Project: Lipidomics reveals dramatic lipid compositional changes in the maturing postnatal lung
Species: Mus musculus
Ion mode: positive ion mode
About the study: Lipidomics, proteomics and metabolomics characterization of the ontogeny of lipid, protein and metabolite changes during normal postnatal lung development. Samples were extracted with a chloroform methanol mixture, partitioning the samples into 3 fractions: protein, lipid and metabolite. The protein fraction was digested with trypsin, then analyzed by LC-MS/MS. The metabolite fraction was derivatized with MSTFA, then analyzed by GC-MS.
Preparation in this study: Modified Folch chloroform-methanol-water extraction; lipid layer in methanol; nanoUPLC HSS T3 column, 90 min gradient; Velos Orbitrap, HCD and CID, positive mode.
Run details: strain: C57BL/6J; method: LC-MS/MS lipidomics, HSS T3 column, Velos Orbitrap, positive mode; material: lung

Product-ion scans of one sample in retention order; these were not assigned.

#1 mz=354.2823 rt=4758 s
peak_mz	RelativeIntensity (%)
103.0399	100
118.9762	1
175.0614	65
336.3925	6
337.2165	31

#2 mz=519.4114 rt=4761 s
peak_mz	RelativeIntensity (%)
253.1270	10
387.1162	11
459.3974	25
461.3079	23
462.4294	14
477.4899	10
501.4759	100
502.3396	43
503.2457	16
511.2262	11

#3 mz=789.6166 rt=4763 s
peak_mz	RelativeIntensity (%)
184.0489	100
184.9485	22
648.6425	6
649.5909	7
730.5959	5
731.6719	15
746.5872	4
747.6183	8
771.6735	17
772.7454	4

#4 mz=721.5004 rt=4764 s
peak_mz	RelativeIntensity (%)
184.0093	100
185.0775	27
483.3484	8
537.5992	12
589.2838	7
597.5025	15
645.4390	7
661.5366	25
685.6975	6
703.5668	44

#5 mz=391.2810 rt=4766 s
peak_mz	RelativeIntensity (%)
113.1118	31
148.9886	91
166.9339	19
261.0010	17
279.1044	100
279.9610	3
294.3306	4
331.2459	3
373.2777	11
374.2921	6

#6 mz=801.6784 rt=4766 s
peak_mz	RelativeIntensity (%)
183.9821	100
184.9845	2
660.7075	3
697.7189	1
742.2129	3
743.6471	3
758.5000	1
759.5726	3
783.7004	25
784.7391	3

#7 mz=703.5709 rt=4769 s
peak_mz	RelativeIntensity (%)
183.9718	100
339.3510	3
340.2559	4
364.2027	12
365.2726	11
390.2639	3
643.3947	2
684.9502	3
685.5928	23
686.6269	4

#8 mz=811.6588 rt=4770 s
peak_mz	RelativeIntensity (%)
184.0294	100
184.9712	5
538.6353	6
617.8832	3
670.7371	4
751.8436	7
752.6324	36
753.6433	26
793.7249	25
794.6829	5

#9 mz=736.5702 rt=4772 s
peak_mz	RelativeIntensity (%)
124.9991	4
184.0721	100
185.0756	25
186.0763	11

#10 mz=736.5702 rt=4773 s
peak_mz	RelativeIntensity (%)
183.9652	100
184.9624	28
185.9824	10
376.2686	2
595.5175	2
612.6650	2
663.3730	2
678.7471	2
718.6270	11
719.5331	4

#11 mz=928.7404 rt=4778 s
peak_mz	RelativeIntensity (%)
603.6790	23
627.6504	24
629.5988	42
631.5944	38
734.7322	24
782.6348	37
869.7721	58
870.6542	80
910.5963	47
911.8113	100

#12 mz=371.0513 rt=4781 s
peak_mz	RelativeIntensity (%)
128.9643	16
147.0414	11
194.9871	25
241.1420	11
259.1005	50
295.0167	17
311.0303	26
328.9278	100
353.0298	57
354.8839	44

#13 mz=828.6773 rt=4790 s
peak_mz	RelativeIntensity (%)
183.9704	100
184.8194	2
480.3393	3
588.4184	7
645.5791	3
687.5835	15
743.5798	2
769.4349	40
770.5516	15
810.6549	14

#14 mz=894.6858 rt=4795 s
peak_mz	RelativeIntensity (%)
184.0334	32
549.4728	6
597.6702	9
599.5422	7
711.6921	17
834.7467	9
835.6670	100
836.5636	10
876.6053	7
877.7430	24

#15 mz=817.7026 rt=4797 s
peak_mz	RelativeIntensity (%)
183.9983	100
184.9907	16
186.1056	4
676.5283	2
677.5483	1
758.6274	2
798.7430	2
799.6898	23
800.6261	2

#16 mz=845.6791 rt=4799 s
peak_mz	RelativeIntensity (%)
184.0329	100
184.9799	14
186.0116	3
548.6029	2
574.5602	1
704.7539	2
786.5758	4
827.2086	1
827.8683	18
828.9169	3

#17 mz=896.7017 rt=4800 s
peak_mz	RelativeIntensity (%)
183.9661	81
551.5616	13
597.5405	9
599.5054	45
601.5347	11
837.6429	19
838.6615	6
861.7694	9
878.6256	20
879.7290	100

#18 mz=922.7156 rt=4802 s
peak_mz	RelativeIntensity (%)
575.4905	10
577.7201	21
601.5560	12
607.5685	10
649.6711	13
737.7173	8
837.6971	100
887.7814	8
904.8710	12
905.9291	25

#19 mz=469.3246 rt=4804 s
peak_mz	RelativeIntensity (%)
329.2493	60
330.1909	11
339.2735	9
409.3087	31
411.2218	16
427.3586	9
433.2579	12
451.3882	100
452.3400	39
460.8285	11

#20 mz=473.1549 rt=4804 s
peak_mz	RelativeIntensity (%)
103.0748	17
116.9673	19
123.0793	2
134.9783	3
167.1528	2
195.0345	100
237.0814	36
305.0917	2
361.1536	17
417.2159	27

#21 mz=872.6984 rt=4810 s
peak_mz	RelativeIntensity (%)
183.9820	100
184.9460	10
573.4680	22
575.4824	55
577.5440	9
599.4899	36
601.5199	24
837.7062	7
854.6936	4
855.7612	94

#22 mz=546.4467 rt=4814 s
peak_mz	RelativeIntensity (%)
447.4352	69
486.4298	11
487.4129	9
488.4986	14
500.3918	5
502.3916	6
510.2666	9
528.4705	46
529.3379	100
530.5178	7

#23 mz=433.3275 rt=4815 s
peak_mz	RelativeIntensity (%)
98.9837	100
149.0225	34
208.9516	20
210.9487	28
212.9458	4
257.8536	2
320.9168	4
322.9150	4
431.4736	1
433.3283	5

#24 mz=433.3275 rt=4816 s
peak_mz	RelativeIntensity (%)
127.0369	62
141.0598	51
149.0479	17
275.0127	97
289.0634	100
293.1961	27
307.1797	22
320.8787	64
322.8772	65
415.3109	23

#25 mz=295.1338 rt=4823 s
peak_mz	RelativeIntensity (%)
222.0642	12
223.2588	15
235.0825	26
237.0583	58
238.1062	17
251.1857	10
252.1906	15
253.0294	13
277.1530	100
278.2055	15

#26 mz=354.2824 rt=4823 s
peak_mz	RelativeIntensity (%)
103.0456	100
175.0679	71
294.2698	1
336.1018	5
337.1802	37

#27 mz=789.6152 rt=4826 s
peak_mz	RelativeIntensity (%)
184.0351	100
184.9932	17
648.6686	8
649.6219	8
729.5796	4
730.7128	3
731.5437	5
747.4988	8
771.5746	18
772.6100	4

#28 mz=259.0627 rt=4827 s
peak_mz	RelativeIntensity (%)
163.0670	19
185.0981	22
199.0651	61
199.9980	24
201.1117	15
202.2554	16
216.1681	19
217.0701	32
241.1660	100
242.0662	52

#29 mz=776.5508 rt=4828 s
peak_mz	RelativeIntensity (%)
184.0248	47
385.2859	33
387.2703	8
390.2440	20
391.2712	4
392.2862	100
635.4961	8
652.6349	25
718.6597	5
758.5607	25

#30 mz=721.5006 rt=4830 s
peak_mz	RelativeIntensity (%)
184.0138	100
185.0606	20
479.3916	11
483.4101	9
537.6587	15
580.5987	12
597.4583	39
645.5953	11
661.5159	17
703.5913	32
